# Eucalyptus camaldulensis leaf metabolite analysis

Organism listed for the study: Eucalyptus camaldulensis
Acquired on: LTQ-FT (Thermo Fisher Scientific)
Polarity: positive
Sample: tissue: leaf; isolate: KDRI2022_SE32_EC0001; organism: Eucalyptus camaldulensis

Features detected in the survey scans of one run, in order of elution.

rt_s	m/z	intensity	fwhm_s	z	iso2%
1971	527.250	2.6e4	8	-	-
1971	549.232	1.9e4	10	-	-
1971	388.161	1.9e4	8	-	-
1971	441.173	1.7e4	12	-	-
1975	486.291	2.7e4	11	-	-
1975	659.126	2.6e4	11	-	-
1975	491.247	2.2e4	13	-	-
1975	351.221	2.1e4	6	-	-
1975	723.358	1.7e4	7	-	-
1975	487.255	1.4e4	9	-	-
1976	271.188	1.8e4	33	-	-
1979	369.182	1.2e4	11	-	-
1979	309.005	1.1e4	9	-	-
1980	633.187	2.8e4	11	-	-
1980	472.201	1.9e4	13	-	-
1980	509.237	1.4e4	7	-	-
1982	399.129	5.5e4	15	-	-
1982	561.183	4.9e4	14	1	-
1982	815.277	4.1e4	9	1	-
1982	309.998	3.2e4	18	-	-
1982	481.103	2.8e4	9	-	-
1982	881.347	2.7e4	16	-	-
1982	793.294	2.4e4	9	1	-
1982	355.164	1.7e4	10	-	-
1982	881.294	1.1e4	8	-	-
1983	378.025	2.9e4	14	-	-
1983	957.327	2.9e4	8	-	-
1983	277.107	2.7e4	8	-	-
1983	810.402	2.1e4	37	-	-
1983	533.123	1.4e4	8	-	-
1983	561.160	1.2e4	8	-	-
1984	539.531	1.8e4	9	-	-
1986	397.129	6.3e4	9	-	-
1986	578.209	3.9e4	13	-	-
1986	361.129	1.8e4	11	-	-
1986	539.629	1.5e4	17	-	-
1986	399.118	1.2e4	14	-	-
1987	1067.361	4.2e4	10	-	-
1987	903.329	3.4e4	6	1	-
1987	508.188	2.8e4	18	-	-
